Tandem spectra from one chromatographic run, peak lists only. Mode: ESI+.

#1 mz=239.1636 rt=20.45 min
- major (> 50 %): 239.1619
- moderate (15–50 %): 221.1542, 219.1407, 161.0626
- minor (≤ 15 %): 221.2252, 221.1952, 221.1806, 221.1081, 221.0908, 197.9277, 197.0875, 197.0723, 193.1015, 193.0891, 193.0487, 179.1059, 165.0187, 155.0624, 151.0307, 133.0639, 123.0079, 105.0347

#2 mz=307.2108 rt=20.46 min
- major (> 50 %): 307.2089, 219.1573, 217.1401
- moderate (15–50 %): 265.1988, 247.1883, 245.1760
- minor (≤ 15 %): 291.1748, 289.2152, 237.1595, 157.1017, 135.0629, 119.0833, 117.0337, 91.0540

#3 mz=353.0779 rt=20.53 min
- major (> 50 %): 297.1626
- moderate (15–50 %): 337.1024, 335.1372, 279.1626, 145.0988, 124.9820
- minor (≤ 15 %): 317.2378, 252.1381, 202.1012

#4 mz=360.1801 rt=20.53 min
- major (> 50 %): 324.0236, 300.9244, 240.1335
- moderate (15–50 %): 301.1406, 272.8680
- minor (≤ 15 %): 60.0590

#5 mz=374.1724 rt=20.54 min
- major (> 50 %): 358.0703
- moderate (15–50 %): 269.9950, 60.0586
- minor (≤ 15 %): 357.0554, 356.0750, 328.1378, 312.1534, 270.0224, 269.0040, 268.9853, 267.9991, 267.9926, 254.1123, 253.9706, 191.9787, 135.0557, 73.0459

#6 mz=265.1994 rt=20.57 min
- major (> 50 %): 219.1570, 217.1415
- moderate (15–50 %): 265.1976, 247.1872, 245.1720
- minor (≤ 15 %): 247.1607, 149.0778, 135.0625, 91.0563

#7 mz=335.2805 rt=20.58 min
- major (> 50 %): 299.1876, 275.2171, 207.0746, 171.1723, 133.0564
- moderate (15–50 %): 319.1944, 317.2440, 317.1856, 288.9645, 271.2002, 257.2125, 247.1710, 247.0346, 223.1527, 195.1288, 189.1596, 173.0784, 171.1801, 113.1339, 71.0886, 59.0529, 57.0724

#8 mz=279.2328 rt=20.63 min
- major (> 50 %): 149.0234
- minor (≤ 15 %): 279.2287, 219.1560, 217.1434, 205.0865

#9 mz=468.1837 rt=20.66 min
- major (> 50 %): 468.1836, 421.1817, 299.0743
- minor (≤ 15 %): 423.1819, 414.8110

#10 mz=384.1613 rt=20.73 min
- major (> 50 %): 384.1606, 213.0365
- moderate (15–50 %): 337.1648
- minor (≤ 15 %): 367.2105, 367.1726, 366.1028, 343.0800, 339.1453, 338.2339, 337.1868, 331.2657, 284.6857, 281.0363, 271.2414, 271.1972, 202.1234, 202.1087, 181.1244, 168.0435, 135.0737, 84.0798

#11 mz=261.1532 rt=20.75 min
- major (> 50 %): 220.1597, 218.1418
- minor (≤ 15 %): 243.1743, 238.1717, 219.1567, 217.1405, 215.1412, 173.0101, 136.0662, 105.0325, 92.0598, 91.0554

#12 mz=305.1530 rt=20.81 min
- major (> 50 %): 305.1573, 217.0627
- moderate (15–50 %): 287.2019, 259.2082, 217.1400, 189.1257
- minor (≤ 15 %): 287.2333, 269.2229, 269.1855, 268.9013, 263.8671, 259.2353, 245.1931, 241.2030, 229.1879, 229.0695, 227.1809, 219.1581, 217.1603, 191.1820, 155.0445, 135.0818

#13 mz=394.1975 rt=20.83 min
- major (> 50 %): 394.1974
- moderate (15–50 %): 300.1819, 136.0516
- minor (≤ 15 %): 377.2591, 353.1640, 353.1321, 343.0110, 336.2062, 335.1826, 334.2366, 321.1102, 317.8672, 292.0995, 261.1592, 235.1161, 218.1432, 218.1267, 159.0641, 142.0853, 138.1256, 124.1100, 123.1160

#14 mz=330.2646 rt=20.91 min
- major (> 50 %): 295.2252
- moderate (15–50 %): 277.2156
- minor (≤ 15 %): 313.2388, 294.2763, 289.1066, 284.0052, 272.2678, 270.8894, 259.2031, 249.2220, 243.0773, 241.1890, 199.0930, 181.1248, 142.0926, 141.0913, 137.0916, 121.0977, 114.0631, 113.0617, 88.0764, 60.0575

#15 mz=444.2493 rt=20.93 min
- major (> 50 %): 60.0574
- moderate (15–50 %): 427.1885, 214.1267
- minor (≤ 15 %): 252.1739

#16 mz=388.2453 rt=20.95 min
- major (> 50 %): 355.0676
- moderate (15–50 %): 371.1006, 266.9993, 60.0577
- minor (≤ 15 %): 388.2395, 355.0448, 281.0493, 281.0358, 267.0141

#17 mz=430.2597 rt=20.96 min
- major (> 50 %): 385.1974, 119.0864
- moderate (15–50 %): 413.1751, 385.2328, 342.0158, 251.1342, 251.1253, 216.1215, 135.0764
- minor (≤ 15 %): 389.2000, 355.0819, 341.9904, 341.1456, 311.2946, 279.1331, 279.1187, 173.1067, 133.0977, 133.0684, 60.0465

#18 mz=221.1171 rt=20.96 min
- major (> 50 %): 221.1205
- minor (≤ 15 %): 219.1573, 219.1373, 206.1595, 203.1717, 203.1431, 203.1090, 193.1616, 193.1230, 175.1479, 175.1050, 165.0893, 165.0564, 163.1102, 161.0950, 153.0846, 151.1046, 151.0690, 137.0591, 133.1008, 111.0793, 89.0634

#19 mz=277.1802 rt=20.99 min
- major (> 50 %): 277.1816, 221.1160, 217.1393
- moderate (15–50 %): 219.1577, 117.0744
- minor (≤ 15 %): 217.0104, 193.1327, 189.1151, 188.9845, 187.0994, 165.0580, 151.0725, 135.0616, 93.0386, 91.0558, 75.0275

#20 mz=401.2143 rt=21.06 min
- major (> 50 %): 141.0910
- moderate (15–50 %): 401.2149, 113.0587
- minor (≤ 15 %): 367.0961, 359.9837, 355.7933, 355.1935, 355.1629, 355.0805, 355.0644, 345.1736, 313.1756, 312.2934, 271.1512, 257.2530, 257.2145, 239.1628, 202.1153, 123.1161, 119.0836, 69.0726, 55.0220

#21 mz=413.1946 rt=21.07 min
- major (> 50 %): 119.0851
- moderate (15–50 %): 279.1227
- minor (≤ 15 %): 413.1950, 395.2329, 367.1865, 315.1913, 307.1721, 261.1187, 245.1519, 211.2167, 135.0831, 133.0655, 91.0530

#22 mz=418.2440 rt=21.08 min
- major (> 50 %): 141.0915, 113.0607
- moderate (15–50 %): 213.1108
- minor (≤ 15 %): 418.2501, 401.2045, 377.1124, 330.1628, 289.1189, 274.0827, 257.1680, 199.1393, 185.0736, 119.0890, 69.0678, 55.0200

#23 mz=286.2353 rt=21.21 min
- major (> 50 %): 269.2152, 251.2019
- moderate (15–50 %): 286.2313, 268.2298, 226.0524, 198.1291
- minor (≤ 15 %): 272.0003, 267.9170, 245.0630, 244.1925, 233.2008, 233.1839, 227.0499, 226.0617, 217.1449, 215.1736, 212.8701, 205.1942, 155.1429, 155.0749, 141.1317, 121.1057

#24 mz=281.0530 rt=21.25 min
- major (> 50 %): 281.0492
- minor (≤ 15 %): 265.0225, 263.2531, 263.1886, 263.1479, 261.1896, 245.2261, 239.8889, 235.1491, 235.0072, 223.0677, 221.1527, 219.1370, 198.9575, 189.9842, 185.1516, 161.1270, 159.9776, 152.0220, 150.0297, 133.0659, 125.1308

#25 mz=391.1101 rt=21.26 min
- major (> 50 %): 283.0501, 225.0627, 223.0643
- moderate (15–50 %): 357.0672, 281.0467, 224.0644, 209.0318, 207.0284, 149.0449, 149.0248
- minor (≤ 15 %): 373.0957, 331.1775, 299.0930, 299.0792, 297.0850, 282.0501, 268.9932, 208.0329, 193.0082, 167.0325, 151.0436, 150.0419

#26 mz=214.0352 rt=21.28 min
- major (> 50 %): 214.0329, 158.0267, 140.9999
- moderate (15–50 %): 173.0122
- minor (≤ 15 %): 206.0172, 197.1583, 196.1355, 196.0357, 127.0254, 84.9605, 77.0401, 57.0733

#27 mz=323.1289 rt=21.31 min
- major (> 50 %): 277.0867
- moderate (15–50 %): 193.0656
- minor (≤ 15 %): 305.2599, 305.2429, 305.1513, 267.1517, 259.0748, 249.0887, 242.1259, 235.1659, 233.0965, 233.0603, 231.0789, 221.0978

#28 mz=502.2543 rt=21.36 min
- major (> 50 %): 60.0574
- moderate (15–50 %): 502.2612
- minor (≤ 15 %): 235.0984, 119.0843

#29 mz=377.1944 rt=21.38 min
- major (> 50 %): 321.0977, 316.1770, 184.1321
- moderate (15–50 %): 336.1161, 324.0192, 292.0910, 290.0837, 256.1528, 216.0615
- minor (≤ 15 %): 362.0620, 361.0720, 333.1926, 321.1396, 319.1239, 319.1138, 293.0710, 286.1849, 277.0662, 189.0406, 188.0255, 178.9805, 124.1107

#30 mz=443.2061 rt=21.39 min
- major (> 50 %): 119.0870
- minor (≤ 15 %): 406.9063, 355.1609, 213.0566, 165.0861, 135.0762

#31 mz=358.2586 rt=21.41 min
- major (> 50 %): 358.2603
- moderate (15–50 %): 182.1915, 168.1764, 126.1295
- minor (≤ 15 %): 305.2487, 271.0893, 203.1085, 200.2001, 191.1177, 191.1053, 184.2112, 183.1991, 161.0958, 159.0666, 133.0503, 115.0379, 83.0818, 60.0607

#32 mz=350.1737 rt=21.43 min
- major (> 50 %): 350.1735, 136.0524
- minor (≤ 15 %): 256.1561, 218.1326, 162.0687, 124.1126, 123.1155

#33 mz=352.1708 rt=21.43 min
- major (> 50 %): 352.1696, 138.0489
- minor (≤ 15 %): 256.1551, 220.1300, 164.0641, 136.0540, 124.1117, 123.1158

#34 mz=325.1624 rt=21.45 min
- major (> 50 %): 307.2081, 219.1574
- moderate (15–50 %): 217.1400
- minor (≤ 15 %): 308.1935, 307.2766, 307.2534, 307.2326, 307.1801, 289.1783, 279.0975, 271.2504, 269.1511, 269.1322, 269.1143, 265.2035, 265.1867, 261.0985, 245.1694, 237.1625, 217.1004, 213.0697, 91.0575

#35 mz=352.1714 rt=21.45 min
- major (> 50 %): 352.1709, 138.0491
- minor (≤ 15 %): 256.1562, 220.1292, 164.0671, 136.0538, 124.1108, 123.1168

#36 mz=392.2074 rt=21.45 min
- major (> 50 %): 237.1135
- moderate (15–50 %): 375.1758, 165.0881, 99.0447
- minor (≤ 15 %): 375.2835, 291.0731, 281.1439, 237.1337, 193.0955, 175.0714, 150.0218, 149.0627, 131.0475, 121.0668

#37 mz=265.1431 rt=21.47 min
- major (> 50 %): 219.1573, 217.1414
- moderate (15–50 %): 247.1871, 245.1731
- minor (≤ 15 %): 237.1692, 149.0237, 91.0549

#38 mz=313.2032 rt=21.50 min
- major (> 50 %): 313.2048
- moderate (15–50 %): 231.1246
- minor (≤ 15 %): 295.2524, 295.2345, 295.2206, 277.2186, 267.1761, 259.2072, 249.1354, 235.1728, 223.0621, 207.1901, 207.1725, 207.0363, 184.1049, 183.1042, 169.0811, 149.1333, 149.0436, 149.0222, 139.1229, 91.0562

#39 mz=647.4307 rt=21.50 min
- major (> 50 %): 353.1242, 277.2203, 133.0890
- moderate (15–50 %): 321.2389, 233.1919, 209.1228, 165.0953, 89.0618
- minor (≤ 15 %): 353.1426, 321.2538, 303.2261, 277.1962, 259.2112, 193.1237, 191.1066, 177.1169, 177.1082, 147.0812, 121.0594, 87.0453, 57.0714

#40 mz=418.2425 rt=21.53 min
- major (> 50 %): 113.0596
- minor (≤ 15 %): 377.1094, 185.0777, 114.1036, 88.0744, 55.0211

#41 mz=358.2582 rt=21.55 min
- major (> 50 %): 358.2573
- moderate (15–50 %): 168.1735
- minor (≤ 15 %): 317.1411, 228.1335, 200.2016, 200.1804, 196.2011, 184.2069, 182.1911, 159.0675

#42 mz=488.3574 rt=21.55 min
- major (> 50 %): 471.3309, 359.2047
- moderate (15–50 %): 277.2155, 165.0918, 133.0844
- minor (≤ 15 %): 321.2459, 321.2227, 315.1800, 271.1500, 253.1465, 235.1279, 233.1903, 221.1425, 209.1157, 191.1044, 177.1105, 147.0867, 121.0659, 113.1328, 89.0662, 89.0578

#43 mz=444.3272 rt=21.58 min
- major (> 50 %): 427.3052, 315.1803
- moderate (15–50 %): 399.2512, 299.1591
- minor (≤ 15 %): 444.3240, 321.2457, 277.2285, 277.2108, 271.1588, 253.1546, 233.1875, 227.1239, 214.1241, 209.1166, 199.0738, 177.1144, 165.1059, 165.0881, 133.0858, 121.0629, 89.0593

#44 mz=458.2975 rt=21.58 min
- major (> 50 %): 60.0576
- minor (≤ 15 %): 376.1818, 376.0901, 119.0905, 119.0841

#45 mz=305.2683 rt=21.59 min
- major (> 50 %): 151.0978, 89.0614
- moderate (15–50 %): 287.2098, 217.1609, 217.1313, 189.1259, 133.0877, 107.0689, 71.0850
- minor (≤ 15 %): 287.1728, 259.1331, 229.2130, 113.0630, 99.1185, 85.1034, 57.0714

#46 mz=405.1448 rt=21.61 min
- major (> 50 %): 142.0945, 141.0910
- moderate (15–50 %): 323.0208, 114.0637, 113.0603, 105.0700
- minor (≤ 15 %): 388.2440, 359.1833, 317.1601, 257.1734, 225.0470, 200.1380, 199.1299, 163.0755, 55.0205

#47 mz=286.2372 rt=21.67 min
- major (> 50 %): 269.2115, 237.1834, 209.1918
- moderate (15–50 %): 251.1974, 245.0407, 240.1864, 226.0676, 226.0509, 198.1297
- minor (≤ 15 %): 269.2462, 269.1633, 269.1413, 268.1493, 267.8964, 251.2152, 242.0330, 217.1317, 212.8583, 200.0596, 191.1769, 165.1350, 57.0729

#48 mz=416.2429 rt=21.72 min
- major (> 50 %): 399.2131, 119.0856
- moderate (15–50 %): 416.2456, 399.2309, 265.1463, 135.0825, 131.0702
- minor (≤ 15 %): 398.1514, 375.1856, 370.1877, 370.1239, 356.1961, 354.1620, 326.1214, 324.1313, 312.1406, 279.1243, 247.1321, 207.1072, 133.0630, 107.0874, 57.0458

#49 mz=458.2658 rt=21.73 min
- major (> 50 %): 458.2596, 60.0589
- moderate (15–50 %): 423.2698, 417.1206, 350.1047, 332.1163, 311.3101, 311.2806
- minor (≤ 15 %): 361.0681, 311.2938, 289.1331, 287.9480, 282.1301, 156.1407, 123.1178, 87.0486

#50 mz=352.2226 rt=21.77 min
- major (> 50 %): 60.0581
- moderate (15–50 %): 311.1534, 292.1059
- minor (≤ 15 %): 293.1678, 138.0541, 95.0870, 57.0765

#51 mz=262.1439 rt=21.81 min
- major (> 50 %): 262.1459
- minor (≤ 15 %): 247.1249, 246.1066, 233.1943, 221.1558, 219.1409, 218.1486, 151.0739

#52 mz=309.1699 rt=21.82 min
- major (> 50 %): 161.0961
- moderate (15–50 %): 221.1563, 219.1406, 203.1059
- minor (≤ 15 %): 293.1819, 272.8764, 267.1961, 258.8610, 254.8683, 249.1906, 247.1711, 239.1768, 221.1164, 221.0815, 220.1698, 220.1549, 218.1450, 175.1143, 165.0933

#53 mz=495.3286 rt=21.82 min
- major (> 50 %): 219.1550, 217.1412
- moderate (15–50 %): 441.7997
- minor (≤ 15 %): 453.3209, 335.1982, 291.2143, 259.1696, 245.1711, 91.0566

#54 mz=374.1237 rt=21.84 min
- major (> 50 %): 358.0693, 333.0807
- moderate (15–50 %): 270.0001, 268.9966
- minor (≤ 15 %): 361.1130, 356.0756, 351.1096, 333.1298, 331.0804, 317.0663, 291.0539, 284.0552, 277.0369, 274.0492, 269.9773, 269.0252, 268.0076, 267.9887, 250.0296, 198.0381, 74.0474, 73.0485

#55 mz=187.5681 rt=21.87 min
- major (> 50 %): 167.0700, 167.0514, 158.0674, 155.1066, 145.9528, 141.9577, 98.9613
- moderate (15–50 %): 174.1011, 169.1187, 167.0859, 159.1336, 159.0827, 155.1143, 146.9594, 140.9640, 128.9500, 126.9687, 123.1192, 109.1005, 98.9752, 88.0214, 57.0727

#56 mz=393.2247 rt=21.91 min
- major (> 50 %): 393.2271, 376.2577
- moderate (15–50 %): 237.1504, 195.1365, 139.0763
- minor (≤ 15 %): 376.2109, 375.1855, 352.1274, 352.0926, 351.1097, 347.2251, 337.2113, 311.1756, 305.0858, 301.1392, 273.2192, 195.1493, 193.1549, 177.1233, 151.1505, 149.1313, 111.0830

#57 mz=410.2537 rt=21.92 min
- major (> 50 %): 393.2281
- moderate (15–50 %): 139.0743
- minor (≤ 15 %): 410.2557, 393.3603, 391.9708, 369.1960, 369.1513, 354.1393, 338.2156, 338.2017, 337.1967, 292.0912, 255.1591, 237.1473, 219.1407, 216.1255, 195.1481, 195.1336, 193.1575, 177.1280, 111.0822

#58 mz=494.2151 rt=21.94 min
- major (> 50 %): 494.2128, 136.0526
- moderate (15–50 %): 400.2005, 218.1301
- minor (≤ 15 %): 439.8162, 423.2432, 412.1387, 412.1179, 371.1190, 371.0931, 285.1569, 162.0661, 159.0602, 145.0495, 124.1104, 123.1168

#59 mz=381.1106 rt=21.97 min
- major (> 50 %): 381.1138
- minor (≤ 15 %): 364.3276, 363.3268, 363.2676, 363.1655, 335.0775, 325.1562, 293.1234, 286.9891, 261.1439, 185.1046, 185.0904, 157.1047, 157.0941, 133.0670

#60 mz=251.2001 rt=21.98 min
- major (> 50 %): 251.1983, 139.0397
- moderate (15–50 %): 233.1924, 233.1330, 217.1378, 191.1793, 178.0991, 177.0551, 149.0232, 121.0292
- minor (≤ 15 %): 235.1144, 219.1639, 215.1812, 205.2033, 205.0950, 195.0937, 181.0674, 177.0911, 167.1060, 163.0752, 162.1075, 120.0572

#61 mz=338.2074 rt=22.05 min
- major (> 50 %): 281.0510, 60.0576
- moderate (15–50 %): 338.2097, 321.1930, 297.0307, 293.1690, 273.9222, 266.0624
- minor (≤ 15 %): 321.3138, 321.0887, 320.1250, 306.1178, 303.2365, 301.8647, 295.0329, 243.8916, 243.8751, 239.1546, 216.0540, 135.1168, 109.1018, 105.0360

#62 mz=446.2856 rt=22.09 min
- major (> 50 %): 342.0186
- moderate (15–50 %): 430.0888, 341.0205
- minor (≤ 15 %): 400.0654, 360.0444, 325.9871, 224.0675, 149.0481, 148.0705, 147.0645, 73.0501, 60.0579

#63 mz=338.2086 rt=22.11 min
- major (> 50 %): 60.0582
- moderate (15–50 %): 321.3087, 239.1598
- minor (≤ 15 %): 338.2057, 321.2031, 321.1914, 321.1761, 320.2019, 303.3003, 303.2315, 303.1566, 297.1169, 297.0789, 296.3283, 292.2622, 281.0675, 281.0572, 281.0428, 249.0769, 243.8740, 206.1172, 202.1115

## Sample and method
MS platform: TripleTOF 5600
Preparation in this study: Cell-free supernatant lyophilized, extracted with cold acetone, resuspended in water:acetonitrile 95:5. Phenyl-Hexyl nanoLC, TripleTOF 5600+ ESI positive, data-dependent acquisition.
Material: culture medium
Treatment: 5.13 M NaCl
Method: TripleTOF 5600+ positive, Phenyl-Hexyl nanoLC
Run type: medium control
Study: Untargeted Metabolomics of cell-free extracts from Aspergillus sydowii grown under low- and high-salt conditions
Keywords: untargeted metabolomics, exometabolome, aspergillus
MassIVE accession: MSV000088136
